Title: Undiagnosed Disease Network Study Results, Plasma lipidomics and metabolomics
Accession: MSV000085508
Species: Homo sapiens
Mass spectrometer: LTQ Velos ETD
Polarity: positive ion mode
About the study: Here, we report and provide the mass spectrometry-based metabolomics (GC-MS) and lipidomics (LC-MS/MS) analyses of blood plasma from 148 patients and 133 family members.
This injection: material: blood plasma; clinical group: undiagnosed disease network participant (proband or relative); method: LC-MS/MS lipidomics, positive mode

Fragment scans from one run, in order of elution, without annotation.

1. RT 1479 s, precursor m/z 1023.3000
355.1859; 20
689.7061; 22
823.3190; 27
847.8301; 46
903.5049; 28
938.5159; 55
962.6924; 52
965.8635; 92
987.9913; 40
1005.9203; 100

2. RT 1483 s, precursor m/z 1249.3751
163.0607; 5
223.0641; 11
237.0793; 100
238.0797; 24
311.0964; 6
772.9576; 4

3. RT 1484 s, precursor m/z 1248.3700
977.0374; 10
1198.5413; 27
1199.1473; 100

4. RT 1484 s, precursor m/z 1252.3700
163.0603; 6
211.0778; 5
223.0645; 6
237.0792; 100
238.0806; 30
239.0753; 28
392.7990; 5
574.9974; 6
842.5570; 5
1153.8187; 5

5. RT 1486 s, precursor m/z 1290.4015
872.5029; 52
884.9893; 40
963.8585; 40
1131.6088; 41
1147.2073; 56
1179.0406; 51
1230.1313; 40
1262.9806; 43
1272.1003; 100
1272.9299; 53

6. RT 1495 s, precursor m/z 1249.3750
979.1338; 5
1199.7494; 6
1201.0601; 100
1232.0122; 7

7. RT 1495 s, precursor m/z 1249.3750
978.3165; 7
1199.5511; 37
1200.2323; 100
1230.9663; 6
1231.9072; 15

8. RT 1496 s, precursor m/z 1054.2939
149.0447; 73
221.0842; 100
225.0426; 55
281.0509; 99
285.0096; 39
299.0611; 57
341.0174; 69
355.0694; 98
356.0698; 45
359.0282; 46

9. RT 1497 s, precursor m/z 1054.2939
149.0447; 59
221.0842; 85
225.0427; 52
281.0510; 88
285.0093; 36
299.0614; 60
341.0173; 67
355.0695; 100
359.0285; 44
415.0367; 35

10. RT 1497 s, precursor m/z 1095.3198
646.0014; 35
756.3326; 46
807.6878; 39
981.9331; 39
1010.9217; 41
1035.8206; 100
1075.9059; 62
1076.8374; 43
1078.1104; 68
1078.8422; 92

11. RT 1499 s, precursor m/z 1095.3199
388.2616; 34
733.6086; 26
751.7569; 44
786.7262; 29
813.6649; 24
814.5969; 33
937.0165; 48
1051.0204; 35
1075.8944; 42
1077.9294; 100

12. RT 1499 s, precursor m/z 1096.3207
750.4838; 60
885.6609; 40
1020.2086; 34
1039.8613; 67
1052.8262; 67
1054.0540; 41
1054.7523; 64
1062.1997; 70
1080.0853; 100
1080.7485; 61

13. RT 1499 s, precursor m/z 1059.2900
280.9626; 44
281.9467; 34
283.0349; 40
354.9539; 74
355.9719; 70
356.9739; 100
357.9531; 59
430.9837; 49
431.9825; 43
505.0536; 36

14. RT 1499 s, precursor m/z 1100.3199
963.4525; 32
984.7260; 47
1037.4813; 36
1040.0342; 100
1041.4850; 54
1043.0426; 43
1051.2242; 73
1079.7656; 37
1082.0547; 28
1083.2029; 42

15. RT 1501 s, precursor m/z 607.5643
137.0586; 5
151.0872; 4
249.1887; 10
267.2188; 38
323.2809; 3
325.2901; 3
495.3530; 3
551.2785; 21
589.4357; 3
607.5552; 100

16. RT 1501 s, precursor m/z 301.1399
100.9953; 2
187.1245; 3
203.1808; 4
213.1220; 2
240.2408; 7
245.0228; 9
265.1217; 3
283.1889; 20
284.2422; 5
301.1383; 100

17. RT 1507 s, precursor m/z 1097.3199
364.1618; 54
813.7207; 63
817.4543; 76
895.4821; 54
935.6426; 48
961.4513; 60
1012.7258; 52
1023.7479; 100
1037.6187; 68
1049.0198; 54

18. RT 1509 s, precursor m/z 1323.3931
207.0698; 6
223.0635; 10
237.0791; 100
238.0802; 13
273.7953; 5
392.2193; 4
470.5293; 4
496.1122; 5
752.5850; 5
1274.6365; 4

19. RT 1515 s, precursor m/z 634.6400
252.2683; 9
253.2718; 11
264.2684; 73
265.2717; 100
266.2740; 31
282.2790; 16
283.2821; 22
284.2849; 8
616.6346; 10
634.6414; 6

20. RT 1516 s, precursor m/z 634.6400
264.2483; 34
265.2231; 46
266.2113; 20
283.2173; 5
604.5842; 16
615.7703; 16
616.5955; 100

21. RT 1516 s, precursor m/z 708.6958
341.2349; 14
409.3320; 18
411.3242; 12
632.6041; 65
645.8169; 12
648.5034; 13
650.5880; 100
673.5624; 21
690.5491; 56
691.4941; 42

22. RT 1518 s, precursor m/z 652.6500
266.2863; 5
280.2994; 7
284.2944; 11
298.3100; 23
309.2776; 7
316.3219; 5
354.3725; 9
616.6413; 6
634.6486; 100

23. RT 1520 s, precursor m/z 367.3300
133.0299; 60
145.0383; 96
147.0348; 72
159.0579; 100
173.0929; 42
187.1005; 35
219.1794; 68
227.1254; 39
241.2439; 76
255.2201; 68

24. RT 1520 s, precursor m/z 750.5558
264.2688; 12
432.3511; 72
433.3541; 100
434.3574; 21
451.3654; 18
469.3659; 15
492.3657; 8
493.3747; 12
641.5748; 9
717.5814; 16

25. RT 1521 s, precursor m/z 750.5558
432.2661; 75
433.2664; 100
434.2901; 27
671.5180; 26
690.3948; 17
717.5097; 36
718.5616; 28
731.6251; 19
732.5400; 31
733.5085; 18

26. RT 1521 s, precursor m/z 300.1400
161.1228; 11
163.0545; 9
189.9872; 10
192.0661; 15
227.0802; 8
229.2209; 12
239.9909; 13
242.2865; 32
282.1718; 100
283.1809; 46

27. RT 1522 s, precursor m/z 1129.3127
149.0446; 90
221.0842; 100
225.0428; 64
281.0506; 79
285.0097; 36
299.0609; 57
341.0171; 82
355.0696; 86
356.0697; 39
359.0278; 46

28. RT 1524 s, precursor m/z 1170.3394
730.6503; 57
919.9860; 10
991.9149; 19
1040.2151; 100
1141.4193; 24
1153.1379; 6

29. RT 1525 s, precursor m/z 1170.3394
713.3492; 53
837.6070; 74
985.8495; 9
1056.6537; 35
1112.5580; 54
1134.7848; 21
1151.7782; 100

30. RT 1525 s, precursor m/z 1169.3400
633.5283; 49
753.8286; 35
851.4515; 34
949.0256; 19
1111.7535; 17
1120.8309; 15
1123.3480; 22
1131.2307; 42
1131.8551; 17
1150.9738; 100

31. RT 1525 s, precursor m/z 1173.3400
237.0844; 90
349.3024; 24
832.4969; 100
996.3862; 30
1099.7150; 90
1137.0934; 92
1154.6848; 30

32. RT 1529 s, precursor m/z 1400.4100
1128.1946; 4
1129.2869; 4
1350.5674; 28
1351.2759; 100

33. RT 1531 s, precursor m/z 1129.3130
149.0446; 79
221.0842; 100
225.0425; 65
281.0510; 89
285.0095; 34
299.0616; 48
341.0170; 81
355.0695; 79
356.0699; 37
359.0285; 60

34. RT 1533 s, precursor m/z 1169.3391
733.5847; 14
873.3745; 16
939.7164; 29
997.7012; 18
1085.4030; 16
1098.5178; 16
1109.8458; 18
1133.6790; 16
1151.8295; 63
1152.6475; 100

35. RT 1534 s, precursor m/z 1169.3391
1037.0330; 15
1064.9785; 18
1080.8518; 39
1084.4860; 14
1107.9763; 16
1109.0491; 53
1109.6934; 13
1125.9182; 16
1150.8713; 100
1151.7527; 91

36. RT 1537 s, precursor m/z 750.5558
432.3751; 22
453.4454; 31
479.3896; 14
507.4551; 15
626.5526; 16
690.6098; 17
715.4650; 43
732.6459; 30
733.7083; 30
750.5563; 100

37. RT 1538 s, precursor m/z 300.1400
68.0519; 22
109.1373; 15
137.1407; 13
155.8139; 25
157.1675; 13
240.0524; 25
245.0616; 25
272.1923; 17
282.2758; 90
283.2962; 100

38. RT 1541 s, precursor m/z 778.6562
133.1039; 13
209.0106; 20
221.0479; 69
225.0058; 25
237.0425; 100
239.0581; 59
253.0377; 42
255.0525; 15
271.0479; 14
654.6126; 48

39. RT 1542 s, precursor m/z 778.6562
731.5380; 7
742.9981; 12
743.6086; 100
760.5831; 12
761.5745; 23

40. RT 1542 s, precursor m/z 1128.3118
149.0448; 56
221.0841; 100
225.0428; 62
281.0508; 85
285.0094; 41
299.0610; 51
341.0172; 76
355.0692; 90
359.0284; 48
1110.8351; 38

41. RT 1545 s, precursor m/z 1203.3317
281.0487; 60
282.0948; 30
341.0794; 45
355.0697; 68
428.9769; 100
430.0159; 51
430.9701; 64
503.1248; 50
504.0186; 35
505.1243; 45

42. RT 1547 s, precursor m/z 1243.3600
850.7148; 7
1008.7806; 7
1037.1992; 9
1099.0393; 14
1182.3065; 6
1207.6969; 8
1224.9458; 68
1226.0693; 100
1226.8613; 6
1234.8025; 11

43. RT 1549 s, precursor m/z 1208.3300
342.9846; 45
355.0254; 43
356.0239; 42
357.0584; 66
428.9539; 45
430.0321; 52
431.0028; 100
432.0741; 73
504.9939; 53
506.0422; 46

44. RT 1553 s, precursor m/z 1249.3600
915.6409; 21
1161.1327; 19
1162.1216; 17
1188.1310; 27
1189.0571; 34
1190.9639; 18
1200.2091; 19
1204.9611; 17
1230.8707; 100
1231.9115; 82

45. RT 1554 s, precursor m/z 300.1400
150.1720; 28
166.1675; 10
236.1434; 9
240.9908; 19
254.1884; 22
258.0103; 12
264.1460; 20
265.1097; 19
282.0662; 100
283.1557; 22

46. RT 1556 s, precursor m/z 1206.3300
340.8634; 50
355.0234; 64
356.0516; 67
357.0478; 55
358.1631; 48
428.9810; 61
430.1337; 77
431.0731; 100
505.1228; 63
1187.9521; 65

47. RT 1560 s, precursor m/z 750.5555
479.4626; 16
522.5742; 33
549.5098; 20
626.6643; 22
690.2227; 20
714.7059; 20
715.6345; 45
731.7132; 16
732.7682; 100
733.6053; 33

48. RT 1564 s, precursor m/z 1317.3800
776.8998; 7
950.7034; 19
1097.0199; 15
1243.3624; 34
1258.3905; 14
1279.9767; 10
1299.0448; 100

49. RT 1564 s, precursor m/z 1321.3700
819.9137; 40
1043.7748; 80
1160.3643; 67
1188.9635; 45
1196.9374; 27
1220.7083; 25
1247.1930; 51
1262.6487; 27
1303.1180; 100
1303.8621; 62

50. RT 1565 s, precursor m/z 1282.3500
281.0615; 51
355.0061; 86
356.0215; 88
357.0771; 89
358.0797; 50
429.0623; 63
430.1538; 49
431.0670; 100
432.0571; 52
505.1534; 56

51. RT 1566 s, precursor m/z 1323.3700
604.5858; 64
957.7007; 25
1104.9359; 40
1202.6793; 26
1264.6051; 27
1268.9368; 26
1274.3094; 100
1278.9564; 41
1286.6965; 38
1305.0684; 85

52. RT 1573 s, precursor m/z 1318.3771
683.6126; 29
911.7244; 37
939.6578; 47
985.7609; 34
1186.7059; 38
1197.7170; 47
1260.9589; 38
1270.2092; 35
1301.0878; 100
1302.1178; 99

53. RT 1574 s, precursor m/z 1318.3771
828.0540; 15
848.9445; 11
1162.0714; 14
1258.5231; 31
1259.2062; 22
1260.7102; 12
1271.9447; 12
1276.2637; 16
1300.0436; 100
1309.0720; 13

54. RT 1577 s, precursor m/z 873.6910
571.4757; 4
573.4971; 4
593.4921; 46
594.5961; 3
595.4646; 40
596.4507; 2
597.4727; 3
619.4592; 39
621.4785; 9
873.6872; 100

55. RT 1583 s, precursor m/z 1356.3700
123.0805; 51
149.0449; 81
221.0837; 100
280.7550; 60
363.9568; 56
372.1942; 60
562.0163; 52
971.3714; 58
1048.8562; 52
1064.2177; 53

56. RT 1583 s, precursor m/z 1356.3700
342.9843; 50
355.0383; 82
356.0112; 61
357.0620; 84
357.9857; 75
429.0165; 64
430.0017; 100
430.9669; 84
432.0227; 59
433.0247; 39

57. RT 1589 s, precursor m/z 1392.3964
666.5703; 25
899.9250; 21
1107.9897; 31
1120.8899; 18
1312.0719; 16
1335.0508; 19
1360.9098; 20
1375.1154; 67
1376.0435; 47
1392.3900; 100

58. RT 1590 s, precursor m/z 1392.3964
509.1930; 24
1036.0692; 24
1059.9597; 29
1150.1027; 12
1218.0762; 16
1273.9265; 10
1300.1914; 12
1332.1946; 16
1373.9319; 100
1374.9399; 65

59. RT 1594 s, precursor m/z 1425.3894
149.0446; 74
221.0839; 100
225.0423; 77
266.9991; 31
281.0504; 92
285.0093; 46
299.0611; 65
341.0172; 75
355.0694; 62
359.0273; 49

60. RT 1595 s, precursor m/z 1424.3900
324.9427; 20
326.9238; 8
340.9712; 41
355.0235; 77
358.8899; 5
369.1194; 5
414.9890; 9
429.0138; 100
503.0104; 49
576.9792; 6

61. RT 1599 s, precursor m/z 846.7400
547.4537; 19
548.4561; 38
549.4419; 38
574.4702; 26
575.4542; 30
600.4960; 17
601.4688; 25
811.6766; 9
828.8627; 8
829.6666; 100

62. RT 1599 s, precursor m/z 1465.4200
927.5785; 20
1109.3845; 28
1134.5812; 33
1219.2070; 31
1407.9629; 27
1409.0905; 22
1412.1345; 46
1414.8914; 100
1428.2069; 78
1451.0449; 34

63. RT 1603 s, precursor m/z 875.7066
573.4814; 6
593.4909; 10
595.4841; 66
596.4708; 6
597.4641; 9
599.5052; 4
621.4960; 48
622.4760; 5
875.6979; 100

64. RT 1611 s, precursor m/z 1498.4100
341.1214; 10
355.0606; 87
415.0865; 11
429.1410; 100
503.0609; 18
651.1633; 20
798.9298; 17
946.6002; 11
1366.2950; 34
1479.8641; 11

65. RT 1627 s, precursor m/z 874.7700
573.4923; 19
574.4680; 60
575.4659; 74
576.4588; 51
577.4513; 49
601.5109; 19
602.4914; 52
603.4648; 64
839.7064; 14
857.7020; 100

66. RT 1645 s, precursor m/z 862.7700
562.4639; 52
563.4376; 66
564.4742; 70
565.4462; 72
577.4618; 30
588.4772; 32
589.4725; 37
602.4799; 55
603.4572; 69
845.6752; 100

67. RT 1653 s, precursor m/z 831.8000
523.4764; 11
524.4571; 33
525.4562; 33
570.5883; 25
571.5517; 81
572.5145; 100
575.4591; 6
814.7180; 9

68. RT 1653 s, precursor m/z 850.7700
549.4537; 35
550.4799; 100
551.4443; 98
575.4590; 17
576.4828; 59
577.4825; 80
578.4745; 42
579.4702; 50
605.5049; 17
833.6957; 32

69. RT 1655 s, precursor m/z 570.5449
135.0341; 11
207.1722; 7
225.1705; 39
254.2957; 25
271.3141; 7
272.3093; 90
299.2927; 21
328.3442; 19
496.6072; 11
570.5488; 100

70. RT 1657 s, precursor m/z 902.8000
601.5435; 26
602.5080; 91
603.4793; 100
604.4892; 38
605.5081; 38
867.7547; 9
884.7261; 11
885.7338; 82

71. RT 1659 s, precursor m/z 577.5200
135.0353; 14
239.1890; 48
247.2176; 25
263.1918; 14
264.2147; 12
265.2098; 100
313.2313; 24
319.2293; 16
320.2470; 23
321.2440; 18

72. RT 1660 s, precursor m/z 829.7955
95.0852; 7
109.1010; 4
225.2211; 11
272.2964; 8
523.4714; 44
570.5470; 100

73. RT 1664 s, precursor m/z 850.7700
550.4774; 27
551.4877; 47
552.4796; 67
553.4577; 61
575.4666; 22
576.4877; 82
577.4813; 100
578.4718; 13
579.4512; 16
833.6813; 15

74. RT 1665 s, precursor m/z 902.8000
600.5156; 11
601.5173; 30
602.5067; 66
603.4885; 73
604.5076; 40
605.4914; 39
629.5449; 5
867.7296; 10
884.8926; 13
885.7280; 100

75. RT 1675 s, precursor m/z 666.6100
369.3639; 42
370.3725; 100
371.2980; 78
553.3869; 11
609.3995; 27
610.4116; 72
630.7542; 10
631.5596; 25
648.4556; 58
649.4813; 52

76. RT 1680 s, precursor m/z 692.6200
369.2600; 43
370.2587; 100
371.2751; 60
673.4082; 6
674.3461; 8
675.5676; 45

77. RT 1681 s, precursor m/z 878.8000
577.4996; 32
578.5270; 100
579.4970; 99
603.5038; 14
604.5148; 49
605.5145; 55
861.7537; 19

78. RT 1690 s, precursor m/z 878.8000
576.5253; 6
577.5357; 34
578.5029; 95
579.4654; 100
580.4498; 5
581.4584; 6
603.5367; 14
604.4980; 48
605.4836; 61
861.7224; 21

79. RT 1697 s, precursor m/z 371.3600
162.0771; 46
216.1839; 49
244.1975; 100
245.1960; 54
258.1847; 55
259.2311; 52
260.2016; 65
274.2038; 44
288.2377; 56
289.2713; 51

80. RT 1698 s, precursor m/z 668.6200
369.3381; 32
370.3624; 100
371.3580; 72
651.6707; 7

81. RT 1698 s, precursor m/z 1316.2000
574.3790; 15
870.1444; 11
1183.7443; 25
1261.7974; 5
1269.9702; 9
1297.4513; 6
1298.1554; 100
1299.1561; 29

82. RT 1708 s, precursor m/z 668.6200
311.3493; 4
369.2538; 31
370.2794; 100
371.2971; 62
650.5281; 4
651.5950; 12

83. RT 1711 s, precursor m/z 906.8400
578.5365; 9
579.5793; 8
603.5574; 17
604.6061; 54
605.5932; 81
606.5927; 100
607.5545; 97
632.5821; 8
633.6169; 10
889.8135; 22

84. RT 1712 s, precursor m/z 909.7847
599.5199; 7
603.5475; 5
605.5782; 10
625.5426; 50
626.5831; 9
627.5493; 80
628.5051; 14
653.5517; 8
909.7938; 100

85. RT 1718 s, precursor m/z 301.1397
135.1576; 9
148.9663; 7
175.0316; 9
217.2434; 13
240.1043; 15
241.1167; 6
245.1663; 12
259.2127; 8
283.1501; 22
301.1377; 100

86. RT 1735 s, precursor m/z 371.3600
162.0862; 45
204.1781; 47
234.2286; 50
244.2023; 100
245.2050; 53
258.2289; 58
260.2607; 66
261.2371; 46
274.2930; 52
288.2946; 53

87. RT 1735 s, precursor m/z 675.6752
135.1167; 11
147.1177; 15
278.9865; 9
305.2448; 66
306.2481; 100
307.2512; 39
369.3562; 13
370.3536; 21
371.3595; 13
621.0559; 9

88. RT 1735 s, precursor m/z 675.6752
305.2529; 76
306.2495; 100
307.2815; 39
369.3372; 39
370.3574; 5
371.4343; 5
657.6371; 8

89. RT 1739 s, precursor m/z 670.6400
303.1577; 100
369.2309; 12
370.3790; 26
371.2821; 30
555.2813; 7
556.3914; 6
613.1468; 4
621.4554; 5
652.5048; 20
653.4391; 16

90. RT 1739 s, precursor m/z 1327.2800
966.0974; 58
1077.3763; 60
1090.9816; 57
1107.2694; 82
1237.1305; 58
1259.3315; 82
1264.0735; 56
1285.1962; 100
1306.7648; 57
1309.2607; 66

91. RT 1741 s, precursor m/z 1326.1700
659.4070; 92
854.4278; 60
1110.0438; 88
1162.2738; 74
1181.0190; 52
1267.0707; 67
1276.1107; 48
1279.8915; 100
1281.8611; 61
1290.3270; 36

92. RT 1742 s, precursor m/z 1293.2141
1039.8083; 40
1041.7134; 100
1042.7720; 72
1059.6677; 23
1060.7720; 29
1062.0248; 21
1110.9994; 17
1224.1685; 17
1234.1003; 29
1276.1357; 29

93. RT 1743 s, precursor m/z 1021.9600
369.2160; 88
370.2365; 100
371.2455; 30
650.4890; 22
651.5211; 31
652.5315; 54
653.5854; 41
733.6631; 21
739.6995; 59
1003.8806; 26

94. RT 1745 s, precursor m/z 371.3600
162.0945; 63
190.1587; 51
234.2473; 65
244.2371; 100
245.2223; 70
258.2364; 59
259.2785; 68
260.3001; 73
261.2635; 54
288.2740; 54

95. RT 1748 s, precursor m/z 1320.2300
693.4200; 19
1078.0409; 19
1173.8279; 18
1235.2764; 19
1243.3104; 22
1258.3242; 33
1260.2659; 70
1262.1533; 39
1301.8394; 100
1302.9652; 44

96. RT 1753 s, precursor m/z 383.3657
109.1010; 5
135.1167; 9
147.1167; 11
149.1324; 5
161.1324; 12
175.1480; 6
189.1637; 5
243.2106; 5
301.2887; 5
383.3643; 100

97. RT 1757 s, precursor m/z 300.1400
98.1287; 16
109.0808; 20
114.0952; 18
168.0405; 39
215.7547; 26
240.1961; 34
241.2504; 62
243.2778; 30
282.2412; 94
283.2520; 100

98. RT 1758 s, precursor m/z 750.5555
369.3451; 24
381.4626; 23
626.5812; 34
665.5679; 26
690.4812; 44
692.6362; 36
704.5880; 32
706.5969; 26
732.4572; 100
733.4911; 51

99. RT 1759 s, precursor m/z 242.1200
164.1287; 16
169.0541; 27
181.9343; 100
182.9759; 21
183.9765; 9
196.1935; 14
200.1275; 21
206.2574; 13
224.1468; 54
225.1604; 22

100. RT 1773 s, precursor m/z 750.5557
369.3046; 28
542.0737; 23
614.3589; 52
663.3130; 26
690.5813; 81
692.4645; 41
715.5008; 35
731.8471; 46
732.5214; 100
733.4387; 66
